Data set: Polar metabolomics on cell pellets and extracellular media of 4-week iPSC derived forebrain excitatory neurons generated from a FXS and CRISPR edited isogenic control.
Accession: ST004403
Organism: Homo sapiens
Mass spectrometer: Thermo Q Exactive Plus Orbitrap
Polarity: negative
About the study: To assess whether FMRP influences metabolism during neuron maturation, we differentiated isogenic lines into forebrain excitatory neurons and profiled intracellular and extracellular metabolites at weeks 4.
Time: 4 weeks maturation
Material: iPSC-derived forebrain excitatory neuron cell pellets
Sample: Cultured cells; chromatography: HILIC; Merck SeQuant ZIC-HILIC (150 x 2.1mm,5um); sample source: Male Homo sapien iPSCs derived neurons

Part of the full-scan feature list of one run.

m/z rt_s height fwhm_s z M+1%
140.046 467 9.8e4 28 - -
793.173 467 7.9e4 11 - -
196.062 467 7.6e4 13 - -
540.217 467 7.2e4 13 - -
177.059 467 6.6e4 6 - -
162.078 467 6.5e4 6 - -
213.016 467 5.8e4 10 - -
132.019 467 5.8e4 6 - -
77.968 467 5.4e4 14 - -
302.101 468 2.9e5 16 - -
152.043 468 2.3e5 13 - -
328.079 468 2.1e5 11 1 6
110.071 468 1.3e5 21 - -
644.269 468 1.0e5 16 - -
241.072 468 8.6e4 7 - -
178.061 468 7.6e4 10 - -
174.077 468 7.1e4 9 - -
156.056 468 6.3e4 10 - -
158.035 468 6.3e4 7 - -
649.305 468 6.2e4 11 1 26
82.945 468 5.9e4 10 - -
304.068 468 5.8e4 10 - -
203.056 468 5.6e4 10 - -
307.113 469 1.6e5 9 - -
78.958 470 4.9e5 9 - -
160.081 470 2.7e5 18 - -
152.995 470 2.4e5 18 - -
181.026 470 1.5e5 17 - -
261.132 470 9.5e4 10 - -
192.988 470 8.1e4 18 - -
576.031 470 7.8e4 22 1 14
151.039 470 7.2e4 16 - -
167.011 470 6.8e4 10 - -
131.058 470 6.0e4 6 - -
158.071 470 5.7e4 6 - -
149.060 470 5.4e4 17 - -
258.100 470 5.2e4 14 - -
428.109 470 1.5e5 11 1 10
242.080 471 4.9e5 30 - -
131.034 471 3.4e5 10 - -
155.058 471 1.2e5 17 - -
125.000 471 1.2e5 20 - -
319.027 471 8.1e4 13 - -
227.103 471 7.9e4 11 - -
346.089 471 6.9e4 12 - -
317.112 471 5.9e4 14 - -
337.089 473 4.3e5 10 - -
257.078 473 2.1e5 26 - -
257.099 473 1.9e5 16 - -
327.141 473 1.6e5 10 1 7
92.046 473 1.4e5 16 - -
411.165 473 1.0e5 15 1 15
88.042 473 9.6e4 7 - -
336.105 473 9.1e4 7 - -
325.125 473 8.3e4 9 - -
90.026 473 7.8e4 38 - -
89.036 473 7.2e4 13 - -
140.034 473 5.9e4 6 - -
135.019 473 5.8e4 14 - -
113.023 474 2.4e5 77 - -
93.045 474 2.1e5 18 - -
472.179 474 2.0e5 11 - -
200.056 474 1.1e5 18 - -
322.114 474 8.3e4 14 - -
292.073 474 8.3e4 4 - -
313.113 476 3.5e5 10 - -
146.058 476 2.8e5 23 - -
123.901 476 2.2e5 31 - -
112.987 476 1.3e5 7 - -
125.899 476 1.1e5 11 - -
117.055 476 1.1e5 57 - -
353.073 476 8.7e4 10 - -
113.047 476 8.6e4 21 - -
338.093 476 5.7e4 9 - -
365.116 476 3.0e5 9 1 10
277.059 476 8.2e4 9 - -
120.056 477 4.0e5 34 - -
282.029 477 2.8e5 10 1 5
170.045 477 2.5e5 34 - -
101.071 477 2.0e5 14 - -
253.057 477 1.7e5 18 1 5
214.073 477 1.3e5 16 - -
261.064 477 1.1e5 10 - -
196.062 477 1.1e5 4 - -
110.007 477 8.5e4 17 - -
291.131 477 8.4e4 10 - -
230.104 477 8.1e4 4 - -
241.084 477 7.5e4 4 - -
72.992 477 7.5e4 11 - -
365.090 477 7.0e4 11 - -
156.056 477 6.9e4 9 - -
226.073 477 6.9e4 4 - -
323.073 477 6.8e4 7 - -
257.116 477 6.5e4 6 - -
189.003 477 6.0e4 14 - -
251.105 477 5.6e4 6 - -
223.073 477 5.4e4 4 - -
473.182 477 5.3e4 9 - -
264.100 477 5.3e4 4 - -
305.063 477 1.1e5 7 - -
253.002 477 8.0e4 11 - -
388.150 477 6.9e4 9 - -
167.043 478 2.5e5 23 - -
276.064 478 2.1e5 15 1 5
359.043 478 1.1e5 7 - -
151.039 478 7.2e4 11 - -
316.035 478 6.3e4 9 - -
290.092 478 6.1e4 14 - -
239.014 478 6.0e4 10 - -
170.081 478 5.5e4 18 - -
191.093 478 5.3e4 10 - -
300.040 479 2.9e5 9 1 10
299.097 479 9.0e4 11 1 7
79.956 480 2.2e5 14 - -
271.004 480 2.2e5 7 - -
255.009 480 9.5e4 7 - -
227.992 480 9.2e4 32 - -
98.035 480 8.8e4 31 - -
203.075 480 7.9e4 9 - -
176.071 480 7.8e4 27 - -
473.163 480 1.5e5 11 - -
136.051 481 4.1e5 13 - -
292.059 481 1.7e5 10 1 5
174.078 481 8.4e4 7 - -
133.059 481 8.3e4 11 - -
218.067 481 8.0e4 34 - -
128.071 481 6.5e4 9 - -
100.003 481 6.0e4 10 - -
431.092 483 4.2e5 12 1 11
377.086 483 1.3e5 10 - -
115.050 483 7.9e4 53 - -
93.000 483 6.7e4 33 - -
192.022 483 5.2e4 16 - -
365.135 483 6.4e4 18 - -
145.067 484 1.9e5 9 - -
404.105 484 1.5e5 10 1 12
403.149 484 9.2e4 8 1 9
128.039 484 7.8e4 6 - -
119.060 484 7.4e4 13 - -
265.020 484 7.3e4 15 - -
142.040 484 6.5e4 6 - -
338.074 484 6.1e4 9 - -
496.179 486 2.2e5 11 - -
174.031 486 1.8e5 7 - -
365.051 486 1.7e5 27 1 18
533.137 486 1.7e5 10 1 23
293.043 486 1.4e5 10 - -
343.114 486 1.1e5 16 - -
190.060 486 1.0e5 33 - -
145.073 486 5.6e4 10 - -
314.097 486 2.5e5 13 - -
530.174 486 8.8e4 10 1 33
147.042 487 1.6e5 7 - -
277.048 487 1.3e5 11 - -
188.047 487 7.3e4 20 - -
562.218 487 6.9e4 10 - -
541.058 488 2.2e5 21 1 23
146.040 488 2.2e5 7 - -
145.068 488 1.6e5 11 - -
185.111 488 6.0e4 16 - -
367.047 489 5.6e4 34 - -
146.039 490 2.9e5 16 - -
128.029 490 8.8e4 10 - -
145.086 490 6.5e4 14 - -
510.145 490 5.3e4 11 - -
323.098 490 5.3e4 17 - -
556.165 490 3.0e5 10 1 20
516.158 490 2.5e5 13 1 26
121.028 491 4.2e5 13 - -
131.053 491 2.6e5 7 - -
210.078 491 1.4e5 17 - -
328.128 491 1.4e5 10 - -
213.089 491 1.3e5 4 - -
119.024 491 1.2e5 16 - -
108.043 491 1.1e5 21 - -
240.089 491 8.4e4 4 - -
255.100 491 8.3e4 4 - -
185.118 491 8.2e4 51 - -
174.077 491 7.6e4 7 - -
159.030 491 7.1e4 13 - -
226.073 491 6.5e4 4 - -
230.104 491 6.2e4 6 - -
96.044 491 5.6e4 16 - -
269.116 491 5.6e4 6 - -
74.992 493 9.3e4 38 - -
80.010 493 5.5e4 16 - -
174.024 494 2.4e5 7 - -
337.063 494 6.2e4 22 - -
300.082 494 5.2e4 11 - -
343.076 495 1.8e5 14 1 23
143.034 495 9.3e4 53 - -
174.063 495 8.9e4 6 - -
331.055 495 5.9e4 16 - -
231.062 497 2.8e5 31 - -
152.001 497 2.4e5 30 - -
123.044 497 1.2e5 58 - -
138.019 497 9.8e4 6 - -
131.070 497 8.5e4 14 - -
412.032 497 7.7e4 18 - -
153.029 497 6.5e4 6 - -
162.077 497 5.4e4 9 - -
136.039 497 5.2e4 6 - -
174.018 498 2.0e5 7 - -
146.101 498 1.3e5 10 - -
146.028 498 8.7e4 10 - -
163.049 498 8.5e4 9 - -
129.031 498 8.0e4 11 - -
246.063 498 5.9e4 6 - -
146.039 500 4.9e5 17 - -
168.027 500 4.4e5 28 - -
144.066 500 3.4e5 36 - -
213.186 500 1.2e5 67 - -
97.044 500 8.2e4 8 - -
471.106 500 7.7e4 12 1 35
248.080 500 7.0e4 4 - -
474.147 500 6.7e4 19 - -
293.099 500 6.2e4 6 - -
77.968 500 5.7e4 6 - -
295.094 500 5.4e4 11 - -
159.067 501 5.0e5 10 - -
146.050 501 5.0e5 16 - -
123.055 501 4.8e5 10 - -
107.024 501 4.7e5 6 - -
90.008 501 4.3e5 8 - -
93.008 501 3.6e5 6 - -
84.008 501 3.6e5 37 - -
186.078 501 3.5e5 10 - -
111.019 501 3.5e5 8 - -
162.066 501 3.1e5 10 - -
175.062 501 3.0e5 8 - -
97.039 501 3.0e5 60 - -
149.046 501 2.8e5 6 - -
187.062 501 2.7e5 8 - -
151.062 501 2.6e5 16 - -
138.066 501 2.6e5 8 - -
202.073 501 2.5e5 6 - -
177.077 501 2.5e5 8 - -
132.019 501 2.4e5 4 - -
108.055 501 2.2e5 13 - -
139.050 501 2.1e5 8 - -
150.030 501 2.1e5 6 - -
140.046 501 2.1e5 6 - -
198.078 501 2.0e5 8 - -
134.071 501 2.0e5 8 - -
174.112 501 2.0e5 6 - -
184.062 501 2.0e5 6 - -
152.046 501 2.0e5 10 - -
216.089 501 1.9e5 8 - -
190.073 501 1.8e5 6 - -
164.045 501 1.8e5 6 - -
135.055 501 1.6e5 10 - -
158.046 501 1.6e5 7 - -
151.050 501 1.5e5 8 - -
201.078 501 1.5e5 7 - -
123.019 501 1.3e5 6 - -
228.089 501 1.3e5 4 - -
225.089 501 1.2e5 6 - -
89.013 501 1.1e5 6 - -
126.030 501 1.0e5 10 - -
100.003 501 9.4e4 7 - -
241.084 501 9.1e4 4 - -
84.044 501 8.9e4 40 - -
306.095 501 8.8e4 20 - -
158.126 501 8.7e4 40 - -
242.104 501 8.5e4 4 - -
230.104 501 8.3e4 6 - -
237.090 501 7.9e4 3 - -
383.084 501 7.3e4 23 - -
226.073 501 6.7e4 6 - -
255.101 501 6.7e4 7 - -
267.100 501 6.4e4 4 - -
251.105 501 6.0e4 6 - -
256.095 501 5.6e4 4 - -
224.094 501 5.4e4 10 - -
120.056 503 4.8e5 7 - -
121.051 503 4.7e5 10 - -
147.067 503 3.4e5 10 - -
160.051 503 2.5e5 8 - -
172.062 503 2.4e5 6 - -
72.008 503 2.3e5 10 - -
328.059 503 2.3e5 28 - -
261.073 503 2.3e5 13 - -
272.089 503 2.3e5 23 1 19
173.046 503 2.2e5 8 - -
116.024 503 2.1e5 4 - -
144.056 503 2.1e5 8 - -
146.071 503 1.9e5 13 - -
119.024 503 1.9e5 6 - -
133.040 503 1.8e5 7 - -
173.082 503 1.8e5 8 - -
214.073 503 1.5e5 6 - -
243.062 503 1.1e5 10 - -
125.023 503 1.0e5 13 - -
489.143 503 8.9e4 20 - -
183.066 503 8.5e4 6 - -
169.051 503 7.7e4 6 - -
239.105 503 7.7e4 8 - -
232.084 503 7.3e4 6 - -
309.076 503 5.7e4 31 - -
225.099 503 5.5e4 6 - -
173.966 504 4.2e5 10 - -
145.988 504 1.8e5 27 - -
128.039 504 1.4e5 17 - -
185.082 504 1.3e5 8 - -
391.095 504 6.5e4 7 - -
230.068 504 6.4e4 6 - -
248.080 504 6.4e4 4 - -
220.146 504 5.9e4 4 - -
229.084 504 5.7e4 10 - -
96.976 505 2.5e5 105 - -
146.032 505 1.6e5 7 - -
152.534 505 1.2e5 10 - -
136.042 505 1.2e5 11 - -
521.133 505 1.1e5 10 1 12
103.998 505 9.2e4 14 - -
96.984 505 8.5e4 13 - -
174.052 507 3.3e5 13 - -
72.008 507 2.9e5 10 - -
158.126 507 1.1e5 6 - -
288.066 507 7.3e4 17 1 10
357.035 507 6.1e4 27 - -
121.028 508 4.2e5 11 - -
174.114 508 4.2e5 18 - -
186.025 508 1.1e5 11 - -
138.019 508 9.6e4 14 - -
225.089 508 9.0e4 4 - -
226.073 508 7.7e4 4 - -
370.137 508 5.2e4 4 - -
174.015 510 2.0e5 11 - -
145.013 510 1.0e5 10 - -
264.109 510 8.2e4 17 - -
77.968 510 6.2e4 6 - -
103.058 511 4.8e5 24 - -
329.112 511 4.6e5 24 - -
75.027 511 3.7e5 17 - -
301.066 511 2.6e5 20 - -
216.052 511 2.0e5 21 - -
76.028 511 8.9e4 8 - -
90.026 511 7.7e4 6 - -
227.108 511 6.7e4 4 - -
175.062 512 4.1e5 4 - -
80.964 512 3.9e5 6 - -
159.066 512 3.7e5 4 - -
162.066 512 3.3e5 4 - -
136.042 512 2.6e5 7 - -
315.097 512 2.4e5 18 - -
138.066 512 1.8e5 8 - -
193.072 512 1.6e5 6 - -
133.040 512 1.4e5 6 - -
228.089 512 1.4e5 4 - -
225.089 512 1.3e5 4 - -
132.040 512 1.3e5 11 - -
177.040 512 1.2e5 18 - -
237.089 512 9.9e4 4 - -
257.091 512 9.6e4 7 - -
132.078 512 9.1e4 18 - -
240.089 512 9.0e4 4 - -
143.034 512 8.6e4 8 - -
244.084 512 8.5e4 4 - -
239.105 512 8.4e4 4 - -
232.084 512 8.2e4 4 - -
234.099 512 7.3e4 4 - -
255.100 512 7.2e4 4 - -
253.084 512 7.2e4 4 - -
309.171 512 6.7e4 4 - -
335.004 512 6.3e4 8 - -
230.104 512 6.2e4 4 - -
252.100 512 6.2e4 4 - -
230.068 512 6.1e4 4 - -
269.116 512 6.0e4 4 - -
226.073 512 5.6e4 4 - -
267.100 512 5.5e4 4 - -
285.111 512 5.4e4 6 - -
231.088 512 5.2e4 4 - -
147.042 514 3.3e5 28 - -
151.062 514 3.0e5 10 - -
97.045 514 1.1e5 16 - -
369.068 514 5.9e4 17 - -
262.982 514 5.2e4 4 - -
397.115 515 3.1e5 15 - -
96.992 515 1.6e5 20 - -
287.102 515 1.1e5 13 - -
299.113 515 9.3e4 15 - -
357.107 515 8.7e4 10 1 5
330.116 515 8.6e4 10 - -
315.025 515 6.8e4 4 - -
71.012 517 2.8e5 10 - -
72.008 517 2.2e5 6 - -
174.020 517 2.1e5 11 - -
247.093 517 1.7e5 15 - -
133.065 517 1.2e5 110 - -
187.097 517 9.2e4 42 - -
113.043 517 8.9e4 11 - -
305.119 517 8.0e4 18 - -
367.047 517 6.4e4 4 - -
134.046 518 4.4e5 70 - -
228.064 518 3.9e5 20 1 2
80.964 518 3.8e5 6 - -
280.036 518 2.8e5 11 - -
98.035 518 1.8e5 46 - -
